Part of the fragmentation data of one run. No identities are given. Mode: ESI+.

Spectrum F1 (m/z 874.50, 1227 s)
425.219	427
441.186	624
442.190	263
453.195	192
487.334	571
527.177	316
637.171	194
722.376	230
836.302	198
850.557	225
852.547	238
854.533	226
854.632	200
855.530	999
856.555	490
857.537	490
857.888	225
858.393	277
858.509	253
858.583	200
859.357	201
860.528	376
861.505	253
862.975	251
863.476	276
863.655	303
864.518	216
865.516	226
866.457	302
866.515	254
867.513	582
869.488	381
870.496	254
870.575	216
871.545	279
872.574	317

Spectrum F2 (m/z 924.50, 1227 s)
425.216	33
441.184	71
442.188	30
443.197	32
453.203	38
487.340	35
489.233	134
490.233	41
503.318	86
505.351	36
506.259	91
511.214	105
527.185	999
528.187	415
528.540	29
529.181	143
530.192	50
541.387	49
637.184	33
900.558	40
901.153	46
901.616	44
902.455	35
905.486	55
906.277	39
906.422	35
906.539	39
906.706	34
908.258	51
909.128	32
913.432	34
918.563	35
920.499	29
921.558	43
922.021	84
922.494	67

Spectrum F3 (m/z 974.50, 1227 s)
369.177	120
441.196	99
489.226	999
490.229	469
491.226	168
493.292	89
503.317	286
505.353	136
506.254	694
507.249	106
508.254	91
525.292	108
527.177	133
547.268	73
561.312	79
589.345	75
804.565	113
842.180	77
951.574	274
955.379	82
955.552	76
957.661	82
958.679	159
959.022	125
959.421	118
962.937	83
968.823	69
970.212	69
970.614	83
971.568	209
972.585	76

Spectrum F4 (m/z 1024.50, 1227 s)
527.186	999
528.186	302
529.188	132
530.201	56
531.219	88
543.273	53
573.344	49
643.221	52
914.220	69
1001.414	49
1001.649	129
1002.056	65
1002.572	65
1003.516	109
1005.722	61
1006.591	56
1007.382	48
1008.624	73
1009.615	81
1010.672	65
1010.826	89
1011.073	49
1011.516	48
1011.621	65
1011.718	89
1012.631	65
1013.674	102
1015.398	265
1015.564	98
1016.415	65
1016.586	97
1017.455	65
1018.441	49
1019.679	114
1020.577	82
1022.878	73

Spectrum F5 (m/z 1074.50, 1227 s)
501.284	342
503.316	228
547.328	300
563.249	263
573.391	246
584.305	328
595.325	250
1039.980	438
1051.266	385
1051.571	333
1053.811	416
1054.509	441
1054.760	801
1054.981	386
1055.251	276
1056.717	718
1057.599	999
1059.655	334
1061.513	553
1062.547	250
1064.184	332
1064.619	251
1066.710	443
1068.609	250
1068.708	277
1071.640	222

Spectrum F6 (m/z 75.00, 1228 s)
50.015	32
51.020	27
53.002	85
53.037	63
54.003	41
55.046	33
57.032	26
57.056	23
58.028	89
58.069	36
59.048	999
60.048	92
60.080	47
61.028	109
63.996	27
65.040	43
68.995	38
69.044	165
70.065	85
72.044	26
72.078	38

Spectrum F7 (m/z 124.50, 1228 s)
53.038	102
55.053	132
58.066	409
59.048	804
59.073	148
60.049	69
65.039	448
66.046	78
67.053	196
68.995	86
69.068	98
70.065	102
72.080	197
73.063	433
77.039	194
79.053	176
80.051	101
81.069	114
91.052	215
93.058	136
94.048	133
100.072	133
103.054	114
106.064	165
107.072	394
108.078	274
110.070	74
114.090	131
118.084	999
119.087	94
120.079	129
121.030	312
121.084	135
122.033	78
122.063	94
122.094	213

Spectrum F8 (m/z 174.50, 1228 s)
55.054	126
57.069	135
59.047	132
73.063	159
77.040	114
79.053	143
81.068	114
89.061	98
91.055	145
93.065	122
102.090	102
105.033	119
107.081	118
121.027	129
121.103	103
129.071	135
130.064	130
131.081	134
135.043	183
135.102	220
144.094	105
149.023	495
149.115	142
150.026	193
150.129	139
151.108	108
152.143	121
158.097	208
158.155	999
159.067	112
162.111	216
163.037	246
168.140	114
171.096	99
172.105	220
172.166	103

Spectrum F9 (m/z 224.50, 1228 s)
55.055	145
69.071	184
79.054	146
81.070	163
91.053	150
93.070	115
107.086	141
119.085	152
121.029	179
121.100	187
129.071	199
130.077	146
133.101	155
135.118	180
137.097	136
141.003	165
145.103	199
149.024	955
150.029	123
155.074	115
159.066	253
161.133	128
163.111	115
163.150	158
171.112	117
177.058	158
203.143	122
204.143	148
205.158	999
206.163	156
207.170	145
209.157	204
217.107	159
219.177	152
220.184	371
221.158	141

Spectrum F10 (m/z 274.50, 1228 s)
55.054	21
57.069	38
69.069	21
81.068	34
83.083	20
95.084	27
121.027	36
121.099	31
135.115	30
149.022	999
150.026	114
205.085	65
219.209	64
237.220	63
245.224	21
251.197	27
256.298	81
263.237	35
269.245	68
270.270	41

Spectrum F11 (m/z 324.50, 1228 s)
69.068	180
81.068	158
91.054	153
95.084	190
97.100	153
109.100	158
119.086	166
121.099	162
129.017	500
133.097	176
135.115	159
139.000	365
147.080	227
149.131	154
151.101	152
157.013	277
185.080	463
199.164	177
219.207	226
237.221	332
245.225	226
259.152	215
263.235	371
269.245	999
270.249	196
281.244	414
291.236	165
293.245	193
301.138	237
301.293	155
304.296	523
307.252	207
309.237	332
317.113	225
319.294	347
321.237	264

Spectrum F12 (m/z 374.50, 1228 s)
105.067	257
129.017	745
129.052	187
133.092	191
139.002	142
147.068	155
149.022	739
151.105	166
185.079	999
195.122	469
259.152	507
266.998	236
291.230	157
315.268	145
321.267	165
331.262	195
333.278	462
335.289	182
341.260	309
343.265	191
345.279	213
347.291	179
351.283	229
355.068	317
355.262	327
356.074	142
357.275	791
358.273	290
359.279	235
360.360	214
361.269	247
363.300	318
365.295	197
368.387	152
369.168	231
371.245	152

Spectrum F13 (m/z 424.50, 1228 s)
111.006	89
129.016	652
130.020	85
139.001	433
140.004	46
157.012	488
158.015	44
185.079	999
186.083	306
213.074	256
214.077	44
217.033	295
218.036	39
239.146	30
257.072	57
259.152	468
260.156	147
269.137	112
273.095	287
274.099	66
287.146	59
329.158	355
330.163	138
357.277	39
361.221	269
362.223	74
365.192	78
375.288	45
377.337	41
389.338	30
403.231	230
403.351	38
404.235	84
413.339	61
414.337	29
415.238	102

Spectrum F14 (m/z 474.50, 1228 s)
105.068	999
106.071	168
119.049	246
249.113	217
279.231	292
281.245	185
291.229	173
315.233	176
331.263	192
341.020	207
369.168	264
387.325	250
389.343	175
401.338	329
405.334	223
411.325	504
413.339	312
415.356	281
429.336	868
430.339	321
431.351	429
432.353	210
433.351	345
445.123	222
445.333	241
447.346	898
448.349	291
449.363	319
450.368	179
451.356	204
459.310	196
463.339	320
465.356	796
466.357	275
467.368	323
468.381	204

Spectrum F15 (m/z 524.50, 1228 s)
105.068	524
119.048	145
223.168	97
249.110	405
250.114	123
277.215	78
281.049	169
293.102	92
369.169	298
370.172	107
383.147	128
465.363	89
473.359	115
475.380	88
483.381	96
489.225	999
490.230	704
491.232	163
491.373	88
495.383	100
501.391	379
502.396	183
503.312	459
504.319	211
505.325	303
506.331	98
507.355	209
508.374	117
509.382	130
510.392	147
511.383	79
512.416	127
513.355	117
517.375	90
519.400	108
521.320	123

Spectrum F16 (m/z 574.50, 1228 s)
133.084	182
441.183	130
499.375	169
517.384	335
519.400	170
521.421	169
526.302	120
533.388	145
535.390	229
537.405	143
539.412	349
550.374	199
550.622	376
551.381	292
551.624	122
552.366	171
553.411	279
554.410	200
555.358	229
556.441	879
557.266	119
557.362	999
557.449	256
558.359	460
559.378	551
560.410	221
561.308	192
561.388	314
562.340	159
563.333	221
565.287	157
567.323	194
569.297	164
570.456	211
571.336	441
572.348	149

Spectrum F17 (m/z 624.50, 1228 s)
221.083	191
355.066	633
356.069	220
357.061	181
543.422	119
583.435	135
589.444	129
591.453	174
600.452	540
601.461	310
602.407	138
603.403	159
604.418	125
605.354	172
605.434	216
606.382	151
607.450	191
609.465	269
610.177	931
611.181	489
611.291	153
611.349	219
612.177	431
613.195	228
613.325	152
613.449	186
614.186	142
614.463	316
615.367	200
615.453	184
617.409	300
618.379	126
619.396	177
620.420	163
621.398	999
622.401	355

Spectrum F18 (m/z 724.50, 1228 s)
184.072	291
403.224	232
425.211	802
426.221	302
441.193	287
700.519	207
701.410	287
702.409	351
702.537	505
703.411	370
703.532	442
704.511	216
705.476	395
707.213	216
707.437	226
707.532	208
708.253	198
709.453	635
710.476	235
711.476	308
712.445	236
713.332	218
713.433	582
713.564	198
714.412	236
714.528	999
715.440	255
715.526	429
716.528	273
717.419	300
718.499	199
720.218	181
720.530	229
721.498	218
722.416	218
722.497	365

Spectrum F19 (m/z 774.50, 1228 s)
184.071	425
284.333	742
298.350	999
299.350	281
387.079	319
425.213	607
426.218	323
441.191	836
443.186	405
563.253	300
633.272	347
751.489	378
751.601	610
752.450	296
752.512	361
753.489	411
754.473	395
755.481	328
757.142	295
758.214	911
758.469	362
759.218	996
759.486	563
760.214	628
760.548	465
760.588	299
761.208	331
761.573	497
762.221	315
763.510	281
764.532	348
765.169	333
766.541	531
767.504	948
769.514	416
770.530	415

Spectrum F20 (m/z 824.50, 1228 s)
403.229	45
425.212	464
426.214	122
427.213	27
441.186	999
442.190	267
443.186	130
568.524	21
809.459	26
811.527	36

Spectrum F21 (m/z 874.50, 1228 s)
425.221	727
441.183	999
442.196	320
453.196	487
464.335	228
465.344	277
469.233	227
487.345	894
488.337	389
489.267	336
489.349	624
490.363	258
491.305	312
527.176	296
713.431	235
776.288	292
852.590	291
853.524	701
854.557	514
855.314	446
855.420	239
855.532	704
856.549	479
857.542	685
858.552	480
859.551	258
860.537	259
861.537	259
862.394	240
864.522	276
866.513	689
868.502	241
869.537	380
870.479	241
870.599	241
871.598	260

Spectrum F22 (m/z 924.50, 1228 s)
425.214	55
441.191	69
487.346	37
489.228	154
490.237	54
503.309	75
506.257	128
507.261	33
507.361	36
511.220	95
511.343	29
526.297	35
527.186	999
527.322	29
528.188	394
529.190	169
530.188	55
541.387	48
741.372	27
901.423	37
901.538	27
901.615	44
902.525	37
902.939	30
905.676	28
906.272	39
907.196	30
909.562	55
910.225	30
911.464	27
912.612	30
913.669	37
916.582	30
917.442	41
920.607	37
922.001	95

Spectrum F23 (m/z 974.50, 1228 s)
369.165	97
441.189	83
443.192	72
487.335	230
489.222	999
490.230	298
491.224	124
503.309	203
506.249	612
507.255	273
507.367	106
525.291	120
527.184	103
529.343	75
531.368	105
555.296	68
557.367	107
573.321	95
574.376	77
575.374	77
589.324	66
951.488	89
951.670	77
951.956	77
952.433	78
952.564	84
953.608	67
955.222	67
955.667	67
956.592	155
959.573	118
963.432	78
965.581	101
968.491	78
969.679	67
972.664	157

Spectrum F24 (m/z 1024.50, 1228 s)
509.358	69
521.331	51
523.335	67
525.288	67
527.178	999
528.189	499
529.192	78
530.176	52
541.287	74
549.341	71
563.235	59
568.320	49
573.273	54
1000.963	50
1001.556	86
1001.661	100
1003.607	53
1004.614	65
1004.970	65
1006.502	65
1006.749	75
1007.488	115
1009.640	75
1011.683	50
1012.142	43
1013.642	118
1014.678	94
1015.411	208
1015.627	54
1016.372	76
1016.606	72
1017.390	47
1017.598	61
1018.574	101
1019.616	133
1022.718	44

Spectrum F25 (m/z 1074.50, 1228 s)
544.299	473
545.308	368
581.223	329
583.284	494
607.273	444
1051.557	365
1052.693	366
1053.536	512
1053.775	366
1054.618	439
1054.772	775
1054.860	294
1056.770	440
1057.650	922
1059.535	333
1061.569	999
1061.693	367
1062.520	811
1062.615	367
1063.700	367
1064.723	735
1065.573	593
1066.701	589
1067.711	515
1068.643	332
1068.798	295
1069.410	295
1069.711	960
1069.789	444
1070.662	959
1072.647	517
1072.890	443

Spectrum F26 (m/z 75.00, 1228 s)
51.019	35
53.001	154
53.037	91
55.012	20
55.053	57
56.049	23
58.064	43
58.864	42
59.048	999
60.046	125
60.079	32
61.027	71
61.041	24
65.038	22
67.054	40
68.996	35
69.041	121
70.064	70
72.082	29
73.067	29

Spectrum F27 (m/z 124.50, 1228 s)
55.054	153
57.073	124
58.067	458
59.050	999
59.074	150
60.051	127
61.029	180
65.040	584
67.050	114
68.998	111
70.067	86
72.082	289
73.066	509
77.040	247
79.056	215
81.069	116
89.060	136
91.054	236
92.049	118
93.057	286
95.052	100
95.089	85
100.079	195
103.055	120
105.069	116
106.066	127
107.080	128
108.083	187
109.012	129
111.082	151
114.093	132
118.088	834
119.084	185
121.030	462
121.087	102
122.099	233

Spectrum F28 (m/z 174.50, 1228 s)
55.055	135
59.050	114
73.066	249
77.038	153
79.055	134
93.067	142
102.092	126
105.073	131
107.050	118
115.057	126
117.064	141
119.078	139
121.029	148
121.099	166
130.065	145
131.088	119
132.083	146
133.067	132
135.046	226
137.094	126
149.023	752
150.029	124
151.107	115
152.141	124
157.094	168
158.102	192
158.156	999
159.076	130
159.156	169
161.095	175
162.114	171
163.043	171
163.124	270
164.144	116
165.070	120
170.099	135

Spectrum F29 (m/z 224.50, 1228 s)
57.070	107
67.054	123
69.070	151
77.039	118
79.053	112
81.070	156
91.054	122
93.069	158
95.086	139
105.070	129
109.101	116
111.117	119
119.086	154
121.027	148
121.101	139
131.086	146
133.100	135
135.119	127
141.000	122
143.084	127
145.100	139
149.024	951
149.135	129
159.066	210
161.134	125
163.148	114
173.083	110
177.129	136
203.066	119
205.160	999
206.165	139
207.166	138
214.091	134
217.112	154
220.185	301
221.157	140

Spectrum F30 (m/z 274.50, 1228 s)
55.054	20
57.069	40
67.054	20
69.068	25
81.069	39
83.085	22
93.070	22
95.085	37
121.028	40
121.099	31
123.115	24
135.115	34
149.022	999
150.026	102
201.045	24
205.087	61
219.209	76
237.219	66
251.201	23
256.300	46
263.236	32
269.244	66
270.274	46

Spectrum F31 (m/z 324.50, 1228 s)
69.069	183
81.068	169
95.086	211
109.100	165
121.100	236
129.017	615
133.097	244
135.115	184
139.003	454
147.079	356
147.115	165
149.020	203
151.104	246
155.106	165
157.012	325
175.149	202
185.080	503
219.210	222
237.221	270
239.192	188
245.229	182
259.155	163
263.235	202
265.216	165
269.247	999
281.247	436
283.268	161
293.248	202
299.259	209
301.135	407
304.302	473
309.234	382
317.112	196
317.249	281
319.303	217
321.239	395

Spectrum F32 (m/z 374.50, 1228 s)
105.068	370
129.017	797
131.087	158
133.100	215
149.022	961
185.080	999
195.121	448
259.153	346
266.998	280
275.201	172
277.215	157
291.225	227
297.256	162
315.267	215
319.259	172
331.266	256
333.281	659
339.265	200
341.261	206
343.264	268
345.276	243
347.286	248
355.070	354
355.273	178
357.273	776
358.286	260
360.365	216
361.275	230
363.305	369
365.291	332
368.310	213
369.169	306
369.285	153
371.102	215
371.245	191
372.334	168

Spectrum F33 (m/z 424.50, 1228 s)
111.007	95
129.017	666
130.020	66
139.002	449
140.004	58
157.013	492
158.016	65
185.080	999
186.084	413
213.076	239
214.080	39
217.035	285
218.039	49
239.147	34
257.073	79
259.154	453
260.157	127
269.139	123
273.097	268
274.101	62
287.149	57
329.160	358
330.164	151
357.277	41
361.223	239
362.226	79
365.191	70
375.291	47
389.338	37
391.314	40
403.234	253
404.238	107
411.325	37
413.339	81
415.241	113
421.340	47

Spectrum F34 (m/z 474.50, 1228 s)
105.068	999
106.071	180
119.048	238
249.113	185
279.231	195
281.247	164
331.263	144
341.017	156
369.170	264
383.147	154
387.323	154
401.337	205
403.351	143
405.337	187
411.325	324
413.342	211
415.350	278
429.084	144
429.334	595
430.342	218
431.348	268
432.357	170
433.359	246
445.117	150
445.329	152
447.347	624
448.350	210
449.362	210
450.359	177
451.357	171
459.314	170
463.338	307
465.360	620
466.361	257
467.370	234
468.381	139

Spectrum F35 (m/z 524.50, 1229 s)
105.069	536
119.048	136
223.167	102
249.111	405
277.213	87
281.049	165
369.168	278
370.171	106
383.149	87
465.366	112
473.360	94
475.380	91
483.381	117
485.378	91
489.225	999
490.231	461
491.229	140
491.375	85
501.392	500
502.398	205
503.313	692
504.315	284
505.327	414
506.332	162
507.359	352
508.371	203
509.376	184
510.390	136
511.365	108
512.413	184
513.355	170
515.368	115
517.385	152
519.305	140
519.392	121
521.319	181

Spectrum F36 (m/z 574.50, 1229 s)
133.083	98
499.378	82
501.392	84
517.390	259
519.410	155
521.416	82
533.392	115
535.397	133
536.400	117
537.417	124
539.414	261
540.432	88
550.630	237
551.362	357
551.638	116
553.338	111
553.413	137
555.352	328
555.416	101
556.444	592
557.363	999
557.447	161
558.365	491
559.376	440
560.395	117
561.329	192
561.397	235
562.339	112
563.337	174
564.336	105
567.326	251
569.328	173
570.333	108
570.458	127
571.340	307
572.343	129

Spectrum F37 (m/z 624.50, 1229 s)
221.085	157
281.047	144
355.070	730
356.075	290
357.071	211
573.456	134
579.341	161
583.446	165
589.455	192
591.466	178
600.468	384
601.388	239
601.470	248
602.449	174
603.364	150
603.423	226
604.425	222
605.260	162
605.368	298
605.444	132
607.374	177
607.455	141
609.467	305
610.187	999
611.186	706
611.323	298
612.183	493
613.190	292
613.320	181
614.484	296
617.377	300
619.305	136
619.389	287
620.443	179
621.399	960
622.406	397

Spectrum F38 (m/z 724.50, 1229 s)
184.071	350
425.217	388
441.194	248
567.284	188
653.429	185
701.394	298
701.432	176
702.536	450
703.442	241
703.563	297
705.487	193
706.459	265
707.492	185
708.479	177
709.426	306
709.517	274
710.443	201
712.404	186
713.416	372
713.526	178
714.427	259
714.529	999
715.540	586
716.512	342
719.415	227
719.513	219
722.512	408

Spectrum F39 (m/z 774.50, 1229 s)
184.074	499
284.329	735
298.343	464
425.213	971
441.191	691
489.224	290
503.115	293
551.472	270
751.582	357
752.492	493
754.503	268
755.533	421
756.449	285
757.385	345
757.460	347
758.209	995
758.562	497
759.220	920
759.349	406
760.206	724
760.554	846
761.194	391
761.558	680
762.234	300
762.458	423
765.534	300
766.497	393
767.366	331
767.491	999
768.476	956
769.471	303
770.606	301

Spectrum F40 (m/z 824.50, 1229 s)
329.160	23
403.227	68
404.238	24
425.214	399
426.219	104
441.186	999
442.191	267
443.189	111
444.189	21
810.556	20
811.509	28
813.486	20
820.588	21

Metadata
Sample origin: Homo sapiens
Mass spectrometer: TripleTOF 5600+
Material: serum
Clinical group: NASH with hepatocellular carcinoma
Method: SWATH positive mode
Project: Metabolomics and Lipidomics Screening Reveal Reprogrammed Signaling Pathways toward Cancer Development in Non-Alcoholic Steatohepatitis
